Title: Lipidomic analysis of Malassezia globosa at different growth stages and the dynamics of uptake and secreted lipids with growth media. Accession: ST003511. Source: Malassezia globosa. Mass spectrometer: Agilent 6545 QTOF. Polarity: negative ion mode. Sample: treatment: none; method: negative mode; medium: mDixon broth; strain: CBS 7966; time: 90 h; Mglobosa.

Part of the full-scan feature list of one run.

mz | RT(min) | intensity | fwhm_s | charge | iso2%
248.971 | 19.70 | 1.3e3 | 16 | - | -
232.012 | 19.70 | 1.7e3 | 6 | - | -
157.011 | 19.70 | 1.4e3 | 5 | - | -
219.049 | 19.71 | 1.9e3 | 5 | - | -
531.320 | 19.71 | 1.2e3 | 3 | - | -
1306.298 | 19.71 | 1.1e3 | 6 | 1 | 89
543.317 | 19.71 | 1.1e3 | 12 | 1 | -
371.067 | 19.71 | 8.4e2 | 6 | - | -
105.017 | 19.71 | 1.4e3 | 7 | - | -
297.047 | 19.71 | 1.0e3 | 7 | - | -
231.014 | 19.71 | 1.0e3 | 7 | - | -
291.050 | 19.72 | 1.4e3 | 1 | - | -
160.008 | 19.72 | 9.7e2 | 2 | - | -
186.007 | 19.72 | 1.7e3 | 11 | - | -
204.997 | 19.72 | 1.2e3 | 7 | - | -
443.320 | 19.72 | 1.0e3 | 6 | - | -
457.300 | 19.73 | 1.4e3 | 9 | 1 | -
275.057 | 19.74 | 9.5e2 | 5 | - | -
185.010 | 19.74 | 8.6e2 | 3 | - | -
204.000 | 19.74 | 8.4e2 | 3 | - | -
559.314 | 19.76 | 1.0e3 | 4 | - | -
542.319 | 19.77 | 9.0e2 | 9 | - | -
694.639 | 19.77 | 1.8e3 | 5 | - | -
1011.875 | 19.78 | 9.5e2 | 10 | - | -
335.012 | 19.78 | 9.4e2 | 7 | - | -
458.317 | 19.79 | 9.6e2 | 2 | - | -
695.640 | 19.79 | 1.0e3 | 4 | - | -
501.307 | 19.80 | 1.0e3 | 26 | - | -
206.014 | 19.81 | 9.3e2 | 10 | - | -
255.234 | 19.82 | 9.7e2 | 8 | - | -
429.306 | 19.83 | 1.4e3 | 6 | - | -
559.328 | 19.83 | 8.6e2 | 10 | - | -
339.328 | 19.84 | 9.0e2 | 3 | - | -
789.701 | 19.87 | 1.0e3 | 3 | 1 | -
425.260 | 19.87 | 9.2e2 | 4 | - | -
297.046 | 19.87 | 9.0e2 | 1 | - | -
219.029 | 19.88 | 1.0e3 | 12 | - | -
513.328 | 19.88 | 1.0e3 | 5 | - | -
429.301 | 19.89 | 9.2e2 | 5 | - | -
202.999 | 19.89 | 1.2e3 | 3 | - | -
240.062 | 19.91 | 8.7e2 | 5 | - | -
452.297 | 19.91 | 1.5e3 | 4 | - | -
446.320 | 19.92 | 9.2e2 | 14 | - | -
223.029 | 19.92 | 1.9e3 | 10 | - | -
1612.378 | 19.93 | 1.1e3 | 5 | 1 | 93
128.001 | 19.94 | 1.1e3 | 3 | - | -
234.026 | 19.95 | 1.1e3 | 13 | - | -
131.035 | 19.95 | 9.1e2 | 3 | - | -
170.833 | 19.96 | 9.6e2 | 5 | - | -
116.026 | 19.97 | 9.6e2 | 4 | - | -
335.012 | 19.97 | 9.1e2 | 7 | - | -
132.014 | 19.98 | 1.3e3 | 3 | - | -
558.332 | 20.00 | 9.0e2 | 16 | - | -
248.025 | 20.01 | 8.6e2 | 5 | - | -
156.014 | 20.01 | 1.2e3 | 2 | - | -
255.234 | 20.01 | 1.0e3 | 8 | - | -
490.318 | 20.01 | 9.6e2 | 11 | - | -
593.131 | 20.02 | 8.4e2 | 17 | - | -
446.320 | 20.03 | 1.1e3 | 10 | - | -
107.025 | 20.03 | 9.9e2 | 4 | - | -
353.202 | 20.03 | 9.3e2 | 5 | - | -
309.175 | 20.03 | 9.6e2 | 13 | - | -
416.326 | 20.04 | 1.5e3 | 14 | - | -
503.317 | 20.05 | 9.3e2 | 3 | - | -
461.330 | 20.06 | 1.1e3 | 13 | - | -
294.182 | 20.06 | 9.8e2 | 3 | - | -
128.002 | 20.06 | 9.2e2 | 9 | - | -
116.928 | 20.07 | 1.5e3 | 2 | - | -
145.049 | 20.07 | 1.4e3 | 3 | - | -
190.019 | 20.07 | 1.5e3 | 5 | - | -
462.312 | 20.08 | 9.8e2 | 4 | - | -
168.836 | 20.10 | 9.3e2 | 4 | - | -
175.873 | 20.10 | 8.8e2 | 5 | - | -
418.326 | 20.11 | 1.3e3 | 4 | - | -
503.322 | 20.13 | 1.2e3 | 9 | - | -
128.998 | 20.14 | 1.8e3 | 2 | - | -
104.001 | 20.14 | 1.0e3 | 5 | - | -
557.369 | 20.15 | 8.6e2 | 9 | - | -
118.996 | 20.16 | 1.3e3 | 2 | - | -
825.630 | 20.18 | 1.1e3 | 33 | - | -
246.065 | 20.18 | 1.0e3 | 2 | - | -
118.001 | 20.18 | 9.2e2 | 14 | - | -
444.320 | 20.19 | 9.4e2 | 2 | - | -
309.175 | 20.19 | 9.1e2 | 22 | - | -
146.012 | 20.20 | 1.4e3 | 22 | - | -
607.464 | 20.20 | 1.0e3 | 3 | - | -
429.303 | 20.21 | 1.4e3 | 25 | - | -
558.330 | 20.21 | 1.1e3 | 7 | - | -
502.329 | 20.22 | 8.5e2 | 2 | - | -
165.043 | 20.22 | 9.0e2 | 4 | - | -
175.874 | 20.24 | 1.1e3 | 8 | - | -
461.333 | 20.24 | 1.0e3 | 3 | - | -
234.026 | 20.25 | 1.1e3 | 7 | - | -
173.006 | 20.25 | 1.1e3 | 7 | - | -
458.318 | 20.25 | 1.0e3 | 33 | - | -
186.956 | 20.26 | 8.7e2 | 21 | - | -
490.317 | 20.27 | 1.0e3 | 5 | - | -
142.925 | 20.27 | 1.0e3 | 4 | - | -
170.833 | 20.28 | 9.1e2 | 3 | - | -
381.233 | 20.29 | 1.3e3 | 6 | - | -
